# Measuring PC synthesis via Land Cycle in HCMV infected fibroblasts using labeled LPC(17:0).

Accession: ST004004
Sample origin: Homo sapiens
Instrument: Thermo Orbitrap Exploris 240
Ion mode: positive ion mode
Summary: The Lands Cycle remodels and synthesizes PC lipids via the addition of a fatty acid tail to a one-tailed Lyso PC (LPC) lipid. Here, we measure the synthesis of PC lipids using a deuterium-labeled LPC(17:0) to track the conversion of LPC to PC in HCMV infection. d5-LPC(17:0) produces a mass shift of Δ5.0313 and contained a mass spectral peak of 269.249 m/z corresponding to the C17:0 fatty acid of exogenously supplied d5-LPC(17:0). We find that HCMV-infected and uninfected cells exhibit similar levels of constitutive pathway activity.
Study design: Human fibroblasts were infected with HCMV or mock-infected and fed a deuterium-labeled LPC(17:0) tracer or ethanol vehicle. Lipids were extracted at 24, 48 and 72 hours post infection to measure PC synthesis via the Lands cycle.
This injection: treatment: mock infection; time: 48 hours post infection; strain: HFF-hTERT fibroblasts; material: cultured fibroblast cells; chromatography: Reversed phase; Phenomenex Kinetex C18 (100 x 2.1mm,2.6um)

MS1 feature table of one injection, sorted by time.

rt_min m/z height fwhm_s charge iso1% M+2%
12.11 721.5893 2.5e5 4 - - -
12.12 659.5737 8.0e5 5 1 52 13
12.12 738.7124 5.4e5 6 1 53 18
12.12 867.7414 2.7e5 8 1 62 24
12.12 675.5517 1.0e5 17 - - -
12.12 696.6650 6.8e4 5 1 55 -
12.13 921.7305 1.9e5 9 1 76 -
12.13 425.1741 8.8e4 66 - - -
12.14 970.8793 8.0e5 9 1 74 -
12.14 742.6496 4.1e5 5 1 65 13
12.14 826.7433 3.3e5 5 1 50 15
12.14 943.8516 3.0e5 9 - - -
12.14 747.6048 2.3e5 5 1 51 -
12.14 974.8164 7.8e4 11 - - -
12.14 973.7444 6.8e4 8 1 58 -
12.14 988.9121 6.2e4 8 - - -
12.16 692.6340 8.1e5 11 - - -
12.18 942.8481 4.8e5 9 - - -
12.18 987.9053 2.7e5 8 - - -
12.19 829.7256 8.1e5 5 1 60 18
12.19 894.8483 6.8e5 4 1 58 18
12.19 866.8172 3.2e5 4 1 72 26
12.19 1034.9108 1.5e5 8 1 74 43
12.19 880.8320 1.3e5 4 1 85 -
12.19 845.6996 8.4e4 4 1 58 -
12.20 912.8007 9.5e4 15 - - -
12.20 521.4392 8.2e4 8 - - -
12.20 955.7719 7.1e4 8 - - -
12.20 997.8980 7.0e4 6 - - -
12.24 697.5894 5.4e5 10 1 53 18
12.24 893.7570 1.2e5 7 - - -
12.24 713.5632 7.6e4 10 - - -
12.25 888.8015 5.8e5 8 1 60 -
12.25 693.6374 4.2e5 11 - - -
12.25 906.8477 4.1e5 6 - - -
12.25 762.7123 2.1e5 9 1 73 -
12.25 764.7281 1.8e5 6 1 59 -
12.25 734.6814 1.5e5 4 1 50 -
12.25 750.5585 1.2e5 11 1 48 -
12.25 685.5896 1.2e5 6 1 48 -
12.25 996.8940 9.9e4 21 - - -
12.25 551.5029 8.0e4 11 - - -
12.26 871.7154 2.3e5 6 1 51 -
12.26 1322.1743 1.5e5 4 1 84 -
12.26 680.6340 1.5e5 4 - - -
12.26 923.7290 1.1e5 5 - - -
12.28 712.6966 5.0e5 4 1 55 -
12.28 1480.3259 2.5e5 4 1 112 67
12.28 1250.1774 2.5e5 3 1 98 -
12.28 907.8514 2.5e5 5 - - -
12.28 698.6810 1.1e5 5 - - -
12.28 1891.7858 1.0e5 3 1 184 102
12.28 1037.8509 8.7e4 3 1 74 -
12.29 718.6497 6.2e5 5 1 57 18
12.29 802.7435 3.5e5 5 1 69 23
12.29 1351.2963 3.4e5 3 1 102 54
12.29 1896.7381 2.9e5 3 1 143 -
12.29 684.6654 2.8e5 4 1 51 -
12.29 663.5476 1.8e5 4 1 41 -
12.29 987.8557 8.9e4 4 - - -
12.29 503.3559 8.3e4 20 - - -
12.29 854.7986 7.9e4 6 - - -
12.29 1349.1918 7.6e4 3 - - -
12.30 723.6049 3.6e5 4 1 37 -
12.30 577.5190 1.3e5 11 1 54 -
12.30 938.8169 8.4e4 7 1 71 -
12.31 1923.7596 1.5e5 3 1 60 -
12.31 1506.3409 1.3e5 4 1 135 -
12.31 1377.3090 9.4e4 3 - - -
12.31 788.7279 8.2e4 4 - - -
12.32 1298.1734 7.6e5 3 1 94 60
12.32 1293.2186 5.8e5 4 1 97 50
12.32 1721.4679 1.1e5 3 1 87 106
12.33 918.8481 8.2e5 6 1 61 -
12.33 897.7305 2.4e5 6 1 71 22
12.33 1949.7741 1.1e5 3 1 83 -
12.34 735.5597 1.0e5 4 - - -
12.36 950.8168 3.4e5 5 1 63 -
12.36 1532.3560 2.4e5 5 1 117 86
12.36 949.7445 1.2e5 6 1 68 -
12.36 1063.8659 1.2e5 8 - - -
12.37 1974.7860 3.9e5 4 1 154 -
12.37 1019.9514 1.8e5 4 1 78 -
12.37 696.6479 1.8e5 5 - - -
12.37 758.5672 1.8e5 5 1 44 -
12.37 915.8202 1.3e5 13 - - -
12.37 732.5527 9.7e4 16 - - -
12.37 626.2344 9.0e4 17 - - -
12.37 976.8321 9.0e4 14 1 92 -
12.37 750.7123 8.7e4 7 - - -
12.37 560.4790 8.3e4 21 - - -
12.37 257.2264 8.1e4 5 - - -
12.37 835.2389 7.4e4 23 - - -
12.37 273.2576 6.8e4 5 - - -
12.38 926.8168 4.9e5 16 - - -
12.38 689.5634 4.4e5 6 1 54 -
12.38 724.6964 3.1e5 6 1 60 -
12.38 741.5767 3.0e5 5 1 50 20
12.38 1403.3272 2.4e5 4 1 97 57
12.38 1302.2073 2.3e5 3 1 100 41
